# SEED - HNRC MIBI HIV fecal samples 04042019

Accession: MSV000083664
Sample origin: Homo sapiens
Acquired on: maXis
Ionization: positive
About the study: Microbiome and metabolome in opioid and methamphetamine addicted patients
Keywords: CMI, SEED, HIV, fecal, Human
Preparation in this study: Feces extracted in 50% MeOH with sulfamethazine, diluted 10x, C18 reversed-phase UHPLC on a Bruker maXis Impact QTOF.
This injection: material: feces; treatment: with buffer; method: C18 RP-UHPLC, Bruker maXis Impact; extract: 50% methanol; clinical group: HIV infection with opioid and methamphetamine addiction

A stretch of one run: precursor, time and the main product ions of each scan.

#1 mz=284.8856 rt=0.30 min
strong (>30%): 176.094
medium (5-30%): 159.067 136.063 270.074 206.105 240.065
weak (<5%): 132.058 148.064 177.103

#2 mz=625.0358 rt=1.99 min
strong (>30%): 622.028
medium (5-30%): 623.031 540.007
weak (<5%): 477.990 558.017 455.988 393.971 475.995

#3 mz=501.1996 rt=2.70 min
strong (>30%): 501.197 393.211
medium (5-30%): 307.081 325.100 369.119 349.182 394.216 413.145 129.103 305.158 351.110
weak (<5%): 243.128 116.073 281.070 375.202 395.132 287.142 215.098 414.147 457.177

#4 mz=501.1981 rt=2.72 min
strong (>30%): 501.200 393.210
medium (5-30%): 307.082 349.177 369.123 325.097 413.147 281.071 394.216 217.110 351.106 261.138 457.171 201.128 129.069 193.018
weak (<5%): 129.105 237.040 313.090 245.133

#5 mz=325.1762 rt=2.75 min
strong (>30%): 325.177
medium (5-30%): 225.124 207.118 129.106 120.081 126.057 101.061 208.114
weak (<5%): 110.074

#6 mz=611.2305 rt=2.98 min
strong (>30%): 611.232
weak (<5%): 591.251 311.086 592.251 86.096 120.082 82.946 173.130

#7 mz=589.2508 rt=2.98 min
strong (>30%): 589.249
medium (5-30%): 481.259 307.082 413.148 369.122 351.106 558.028 305.154 457.171 325.088 482.263 201.123 129.102 437.231
weak (<5%): 349.178 393.209 308.087 439.236 237.040 483.180

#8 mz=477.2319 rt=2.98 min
strong (>30%): 477.232
medium (5-30%): 86.098 120.084 200.143 279.130 173.132 84.047 184.111 136.077 112.088 129.102 173.093 102.053

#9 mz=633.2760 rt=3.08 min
strong (>30%): 633.277
medium (5-30%): 525.290 526.291 369.125 413.148 307.087 375.198 457.168 546.221 439.156
weak (<5%): 395.137 351.113

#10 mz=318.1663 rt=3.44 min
strong (>30%): 86.101 233.069 89.062

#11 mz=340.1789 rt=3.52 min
strong (>30%): 133.088 340.175 177.111 165.052 164.040

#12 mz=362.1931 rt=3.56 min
strong (>30%): 362.191
medium (5-30%): 89.062 133.087 177.112 359.684 360.187 337.671
weak (<5%): 131.071 221.139 144.077 134.091 175.098 218.100 235.075 349.182 225.065 252.090 303.141 90.063

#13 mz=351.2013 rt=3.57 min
strong (>30%): 89.061 133.086
medium (5-30%): 177.113 90.065 196.098 178.118 144.078 102.068

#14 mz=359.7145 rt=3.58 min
strong (>30%): 89.062 133.088 177.113
medium (5-30%): 233.067 251.082 207.055 144.079 277.098 331.176 196.088 221.142 163.034 189.045 145.014 337.179 173.079 178.117 287.147 134.094 249.127

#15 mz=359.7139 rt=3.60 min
strong (>30%): 89.062 133.087 177.113 233.065
medium (5-30%): 145.019 249.110 218.101

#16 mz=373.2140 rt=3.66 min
strong (>30%): 89.062 133.087
medium (5-30%): 177.114 124.084 73.031 129.103 102.071

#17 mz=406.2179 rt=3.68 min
strong (>30%): 406.217
medium (5-30%): 133.087 89.062 177.113
weak (<5%): 403.712 144.078 221.138 134.091 404.212 403.211 331.173 391.194 375.196 122.066 178.118 233.069 277.100 347.167 166.092 189.045 240.111 251.079

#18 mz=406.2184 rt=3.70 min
strong (>30%): 406.218
medium (5-30%): 89.061 133.087 177.114
weak (<5%): 144.078 403.711 221.140 233.070 403.211 331.175 122.064 404.210 277.101 251.083 131.072 240.113 287.142 189.045 161.066 199.096 375.194 347.169

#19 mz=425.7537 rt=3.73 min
strong (>30%): 133.087 89.061 177.113 144.078
medium (5-30%): 124.082 221.139 102.069 134.090 178.118 166.091 233.068 277.095 146.093 403.210 87.048 375.199 135.098 240.114 218.098
weak (<5%): 265.167 155.099 262.127

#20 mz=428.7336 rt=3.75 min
strong (>30%): 428.733
medium (5-30%): 133.087 89.061 177.113 144.078 426.223
weak (<5%): 221.140 425.725 243.122 427.227 166.088 375.200 134.091 419.228 331.176 90.065 178.117 391.192 347.170 188.105 222.145 287.143

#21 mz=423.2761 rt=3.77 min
strong (>30%): 133.087 89.062 177.113
medium (5-30%): 144.078 221.140 124.081 80.056 102.070 403.209 155.100 233.072 196.086 218.099
weak (<5%): 131.072 287.149 134.088 178.118 251.078 277.096 90.065 87.044 375.198

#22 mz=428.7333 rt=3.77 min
strong (>30%): 428.733
medium (5-30%): 89.061 133.087 177.114
weak (<5%): 134.090 426.222 425.720 90.064 144.078 131.071 221.139 287.147 375.201 175.097 243.119 207.056 419.225 331.176 305.153 217.106 391.195 166.092

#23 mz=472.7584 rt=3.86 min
strong (>30%): 472.758
medium (5-30%): 133.087 89.061 177.113 144.078
weak (<5%): 469.750 166.091 221.139 470.250 134.090 178.115 331.174 391.198 90.065 188.101 287.145 305.156 375.196

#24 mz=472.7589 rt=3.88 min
strong (>30%): 472.759
medium (5-30%): 133.087 89.061 177.113 144.078
weak (<5%): 166.092 469.756 221.140 391.199 470.251 134.090 124.081 178.116 188.104 331.173 90.065 287.145 419.224 243.123 233.073 120.081 80.057

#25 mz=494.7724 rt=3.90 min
strong (>30%): 494.772
medium (5-30%): 133.087 89.062 177.113 144.078
weak (<5%): 166.090 491.764 221.140 492.263 134.091 435.221 199.095 479.245 188.103 90.065

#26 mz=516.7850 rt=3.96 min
strong (>30%): 516.785
medium (5-30%): 133.088 177.114 89.062 144.078
weak (<5%): 221.139 166.091 513.775 514.277 188.104 178.115 199.096 134.089

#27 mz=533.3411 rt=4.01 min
strong (>30%): 133.087 89.061 177.113
medium (5-30%): 144.078 221.139 166.091 102.069 87.047 155.100 124.082 134.090 131.071 80.056 188.105 146.095 175.098
weak (<5%): 178.117 199.126 122.066 435.218 331.176 287.149

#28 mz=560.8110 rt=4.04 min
strong (>30%): 560.811
medium (5-30%): 133.087 89.061 177.113 144.078 166.091
weak (<5%): 221.140 188.105 557.802 134.090 523.278 558.301 375.199

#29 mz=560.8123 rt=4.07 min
strong (>30%): 560.812 133.087 89.061
medium (5-30%): 177.114 102.069 124.083 144.079 87.046
weak (<5%): 80.055 221.138 155.098 90.065 134.091 166.091 557.804 146.096 188.105 73.030 168.108 178.117 175.099 558.302

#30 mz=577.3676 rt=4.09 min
strong (>30%): 133.087 89.061 177.113
medium (5-30%): 144.078 166.091 221.139 102.069 155.101 124.082 87.047 134.090 131.071 73.031 188.104 265.165
weak (<5%): 146.095 199.126 175.096 479.248 569.312 523.274 122.066

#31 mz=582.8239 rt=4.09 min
strong (>30%): 582.824
medium (5-30%): 133.087 89.061 177.113 144.078 166.091
weak (<5%): 102.069 221.139 124.083 210.118 579.811 134.091 80.057 87.047 131.072 178.116 155.100 569.313 579.320 188.105 146.094 199.094

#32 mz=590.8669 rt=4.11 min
strong (>30%): 344.174 343.167 133.087 89.061
medium (5-30%): 468.250 177.113 469.256 345.178 470.263 102.069 124.082 144.078 166.090
weak (<5%): 155.101 221.138 80.055 134.090 87.045 146.095 73.030 285.160 131.072

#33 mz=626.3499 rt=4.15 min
strong (>30%): 626.350
medium (5-30%): 623.033 133.087 177.114 144.079 89.061 468.252 624.037
weak (<5%): 593.336 166.091 541.009 188.103 221.140 623.342 344.175 469.256 594.339 595.342 343.169 210.118 435.220 87.047

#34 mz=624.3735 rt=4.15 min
strong (>30%): 622.030
medium (5-30%): 540.008 133.087
weak (<5%): 477.992 177.114 89.062 558.018 144.079 475.997 393.973

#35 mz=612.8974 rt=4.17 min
strong (>30%): 133.091 492.261 89.064 177.118 202.091
medium (5-30%): 315.179 367.177 595.363 190.090 144.082 102.071 124.085 148.079 327.175 470.280 166.095 221.144 493.264 345.183 281.170 508.230 175.102

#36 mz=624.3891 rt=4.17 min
strong (>30%): 622.045
medium (5-30%): 540.021
weak (<5%): 478.002 133.091 558.032 393.982 89.064 455.999 177.118 476.006

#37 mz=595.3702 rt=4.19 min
strong (>30%): 470.282 345.194 595.370 471.286
medium (5-30%): 346.197 166.093 472.288
weak (<5%): 344.186 180.109 126.097 347.199 303.182

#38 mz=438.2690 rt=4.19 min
strong (>30%): 133.092 89.065 177.118 144.083
medium (5-30%): 102.073 251.092 166.098 233.079 196.094 393.223 188.110 134.094 178.125 207.059 80.059 277.105 221.149

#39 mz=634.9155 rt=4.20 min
strong (>30%): 133.092 89.064 177.119
medium (5-30%): 102.072 383.141 144.084 155.103 508.231 124.087 509.228 401.153 221.148 514.246 146.100 166.095 86.101 175.106 389.156 309.202 131.077
weak (<5%): 178.123 134.097

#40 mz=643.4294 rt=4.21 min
strong (>30%): 133.092 89.065 177.119 166.097
medium (5-30%): 144.083 221.145 188.111 146.100 80.058 131.076 102.073 124.084 155.106
weak (<5%): 122.073 120.086 117.095 87.046 309.203 435.237 201.134 173.137 168.111

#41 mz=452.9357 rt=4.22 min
strong (>30%): 133.089 89.063 177.116 144.080
medium (5-30%): 196.090 124.085 166.094 277.101 188.108 174.076 233.073 221.140 175.099 393.211 199.098 110.074 139.055

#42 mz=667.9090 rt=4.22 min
strong (>30%): 133.090 89.063 177.116 144.081
medium (5-30%): 166.093 221.143 188.108 146.098 124.084 87.047 178.120 622.040 102.071 155.105 117.095 134.093 131.074 175.102 283.177 265.170
weak (<5%): 199.129 331.183

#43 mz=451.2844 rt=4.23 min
strong (>30%): 133.088 89.063 177.117
medium (5-30%): 102.071 449.293 430.343 144.079 87.048 166.093 174.075 221.143 431.337 73.032 283.181 122.066

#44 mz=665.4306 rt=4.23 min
strong (>30%): 133.089 89.063 177.116 144.080
medium (5-30%): 221.144 166.094 117.093 124.084 155.103 168.113 175.097 210.124 265.175 188.113 131.075 84.085 621.364 243.158 134.097 111.076 254.150

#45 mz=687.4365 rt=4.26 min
strong (>30%): 133.088 177.114 144.079
medium (5-30%): 166.094 221.143 155.101 89.063 159.102 134.091 124.084 131.072 73.032

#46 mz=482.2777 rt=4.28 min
strong (>30%): 133.087 89.062 177.115 166.091 144.078
medium (5-30%): 188.105 221.140 277.095 152.061 73.031 331.174

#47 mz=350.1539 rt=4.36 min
strong (>30%): 166.088 180.049 152.054
medium (5-30%): 198.059 167.092 181.053 126.093 148.078 182.048 106.069
weak (<5%): 199.062 83.084 149.079

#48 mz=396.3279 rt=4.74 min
strong (>30%): 396.326
medium (5-30%): 121.069

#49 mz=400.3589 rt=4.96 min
strong (>30%): 400.360 398.341

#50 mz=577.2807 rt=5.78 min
strong (>30%): 311.128
medium (5-30%): 142.940 312.130
weak (<5%): 313.128 329.141

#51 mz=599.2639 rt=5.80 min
strong (>30%): 311.128
medium (5-30%): 142.940 312.131 599.260 313.126
weak (<5%): 329.140 133.088 259.206

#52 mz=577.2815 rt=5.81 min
strong (>30%): 311.127
medium (5-30%): 142.940 312.130 313.127
weak (<5%): 329.137

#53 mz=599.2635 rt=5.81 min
strong (>30%): 311.127
medium (5-30%): 142.940 312.131 313.125 599.262
weak (<5%): 329.140

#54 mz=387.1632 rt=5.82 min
strong (>30%): 136.923 154.934 172.944 341.133
medium (5-30%): 190.954 323.122 305.109 359.141
weak (<5%): 261.175 138.922 342.130 308.863 243.164 326.872 228.900 192.881 360.147 324.122 156.936 343.126

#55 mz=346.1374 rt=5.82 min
strong (>30%): 136.923 154.933
medium (5-30%): 172.944 190.956 341.129 323.120 305.109
weak (<5%): 138.918 225.151 120.927 208.970 279.184 259.160 156.934

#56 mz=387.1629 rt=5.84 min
strong (>30%): 136.923 154.934 172.944 341.131
medium (5-30%): 305.111 323.121 190.954 359.139 261.175 192.878 138.919
weak (<5%): 308.858 342.137 243.163 306.114 272.837 174.940 208.966 344.874 324.123 246.916

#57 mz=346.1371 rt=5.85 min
strong (>30%): 136.923 154.934 172.945
medium (5-30%): 190.955 305.110 341.128
weak (<5%): 138.920 261.170 323.125 174.945 243.167

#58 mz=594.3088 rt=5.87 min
strong (>30%): 311.128
medium (5-30%): 142.940 312.130 544.321
weak (<5%): 313.126 329.138 544.828 274.883

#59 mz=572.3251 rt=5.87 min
strong (>30%): 311.128 289.145 522.305 120.958
medium (5-30%): 142.940 522.813 438.211 308.149 436.189 329.135
weak (<5%): 290.149 523.318 312.132 307.163 306.134 523.818 292.153 420.194 439.216 136.926 493.312

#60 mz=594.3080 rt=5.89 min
strong (>30%): 311.127
medium (5-30%): 142.939 544.322 312.131
weak (<5%): 313.127 544.821 274.884 425.053 329.137
